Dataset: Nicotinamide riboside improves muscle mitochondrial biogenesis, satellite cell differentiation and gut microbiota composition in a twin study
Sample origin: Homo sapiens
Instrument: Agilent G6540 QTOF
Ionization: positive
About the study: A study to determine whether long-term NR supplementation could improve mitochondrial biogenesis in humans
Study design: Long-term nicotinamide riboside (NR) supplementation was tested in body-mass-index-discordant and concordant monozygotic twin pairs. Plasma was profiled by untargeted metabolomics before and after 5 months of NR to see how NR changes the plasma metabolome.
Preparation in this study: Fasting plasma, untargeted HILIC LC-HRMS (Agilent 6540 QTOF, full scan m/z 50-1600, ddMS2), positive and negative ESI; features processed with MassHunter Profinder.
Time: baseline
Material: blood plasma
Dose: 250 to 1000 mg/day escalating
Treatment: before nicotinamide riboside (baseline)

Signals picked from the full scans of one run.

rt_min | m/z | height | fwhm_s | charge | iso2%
2.87 | 160.108 | 6.1e2 | 4 | - | -
2.87 | 626.522 | 4.2e2 | 7 | - | -
2.87 | 931.534 | 4.2e2 | 2 | - | -
2.88 | 625.519 | 6.2e2 | 9 | - | -
2.88 | 181.131 | 4.6e2 | 4 | - | -
2.88 | 202.180 | 4.3e2 | 9 | - | -
2.88 | 629.504 | 4.1e2 | 14 | - | -
2.89 | 255.207 | 7.1e2 | 10 | - | -
2.89 | 391.285 | 6.8e2 | 27 | - | -
2.89 | 557.445 | 6.7e2 | 25 | - | -
2.89 | 365.346 | 5.0e2 | 35 | - | -
2.90 | 180.103 | 1.4e3 | 6 | - | -
2.90 | 239.149 | 1.0e3 | 13 | - | -
2.90 | 174.125 | 5.7e2 | 10 | - | -
2.90 | 196.144 | 4.6e2 | 7 | - | -
2.90 | 105.041 | 4.0e2 | 5 | - | -
2.91 | 90.935 | 7.4e2 | 3 | - | -
2.91 | 158.963 | 6.2e2 | 5 | - | -
2.91 | 334.136 | 4.3e2 | 12 | - | -
2.91 | 665.461 | 4.2e2 | 7 | - | -
2.91 | 623.501 | 4.1e2 | 6 | - | -
2.92 | 157.133 | 5.4e2 | 8 | - | -
2.92 | 223.217 | 4.0e2 | 3 | - | -
2.93 | 168.123 | 7.1e2 | 16 | - | -
2.93 | 166.087 | 7.0e2 | 6 | - | -
2.93 | 309.298 | 4.6e2 | 12 | - | -
2.93 | 484.386 | 4.2e2 | 6 | - | -
2.94 | 122.054 | 1.1e3 | 18 | - | -
2.94 | 428.386 | 5.2e2 | 7 | - | -
2.94 | 198.159 | 4.1e2 | 5 | - | -
2.95 | 599.505 | 1.2e3 | 5 | 1 | -
2.95 | 234.221 | 6.3e2 | 27 | - | -
2.95 | 257.223 | 5.5e2 | 40 | - | -
2.95 | 688.520 | 4.6e2 | 36 | - | -
2.95 | 59.060 | 4.0e2 | 21 | - | -
2.96 | 226.180 | 7.9e2 | 32 | - | -
2.96 | 881.514 | 5.9e2 | 5 | 1 | -
2.96 | 157.171 | 5.7e2 | 6 | - | -
2.96 | 710.207 | 5.4e2 | 63 | - | -
2.96 | 186.123 | 4.4e2 | 9 | - | -
2.96 | 300.199 | 4.4e2 | 9 | - | -
2.96 | 124.038 | 4.4e2 | 4 | - | -
2.97 | 350.328 | 2.1e3 | 9 | - | -
2.97 | 158.964 | 6.2e2 | 13 | - | -
2.97 | 280.241 | 5.2e2 | 4 | - | -
2.97 | 111.091 | 4.9e2 | 9 | - | -
2.97 | 675.675 | 4.7e2 | 27 | - | -
2.97 | 440.382 | 4.7e2 | 14 | - | -
2.97 | 136.051 | 4.1e2 | 7 | - | -
2.98 | 153.138 | 4.5e2 | 14 | - | -
2.98 | 347.315 | 4.5e2 | 13 | - | -
2.98 | 169.132 | 4.0e2 | 4 | - | -
2.98 | 672.530 | 3.9e2 | 7 | - | -
2.99 | 272.231 | 8.4e2 | 5 | - | -
2.99 | 615.486 | 6.3e2 | 43 | - | -
2.99 | 283.174 | 5.3e2 | 4 | - | -
2.99 | 665.460 | 5.1e2 | 6 | - | -
2.99 | 290.285 | 4.3e2 | 7 | - | -
2.99 | 429.341 | 3.9e2 | 14 | - | -
3.00 | 364.341 | 1.9e3 | 82 | - | -
3.00 | 203.064 | 7.8e2 | 34 | - | -
3.00 | 659.516 | 4.5e2 | 5 | - | -
3.01 | 171.149 | 6.3e2 | 12 | - | -
3.01 | 256.174 | 5.5e2 | 13 | - | -
3.01 | 706.340 | 4.4e2 | 5 | - | -
3.01 | 89.060 | 4.3e2 | 12 | - | -
3.02 | 496.421 | 2.3e3 | 99 | - | -
3.02 | 193.142 | 7.8e2 | 4 | - | -
3.02 | 428.383 | 6.6e2 | 28 | - | -
3.02 | 172.098 | 4.7e2 | 15 | - | -
3.02 | 199.179 | 4.0e2 | 5 | - | -
3.03 | 158.154 | 9.2e2 | 11 | - | -
3.03 | 644.492 | 7.4e2 | 21 | - | -
3.03 | 199.129 | 7.0e2 | 12 | - | -
3.03 | 322.288 | 5.6e2 | 6 | - | -
3.03 | 406.327 | 4.4e2 | 13 | - | -
3.03 | 385.352 | 4.1e2 | 22 | - | -
3.04 | 210.160 | 7.3e2 | 4 | - | -
3.04 | 195.185 | 5.3e2 | 18 | - | -
3.04 | 206.190 | 4.4e2 | 12 | - | -
3.05 | 288.290 | 1.7e3 | 29 | 1 | -
3.05 | 282.279 | 6.8e2 | 7 | - | -
3.05 | 155.117 | 5.5e2 | 6 | - | -
3.05 | 410.349 | 4.8e2 | 12 | - | -
3.05 | 251.156 | 4.1e2 | 13 | - | -
3.06 | 363.309 | 7.6e2 | 18 | - | -
3.06 | 378.326 | 7.1e2 | 15 | - | -
3.06 | 195.148 | 6.0e2 | 9 | - | -
3.06 | 162.127 | 4.6e2 | 32 | - | -
3.07 | 150.112 | 7.8e2 | 6 | - | -
3.07 | 272.235 | 5.0e2 | 10 | - | -
3.07 | 883.530 | 4.1e2 | 4 | - | -
3.07 | 114.091 | 4.1e2 | 23 | - | -
3.08 | 231.172 | 6.4e2 | 7 | - | -
3.08 | 406.202 | 5.4e2 | 17 | - | -
3.09 | 197.129 | 9.5e2 | 11 | - | -
3.09 | 603.534 | 5.1e2 | 7 | - | -
3.09 | 290.283 | 3.9e2 | 5 | - | -
3.10 | 538.540 | 5.8e2 | 11 | - | -
3.10 | 119.089 | 5.1e2 | 12 | - | -
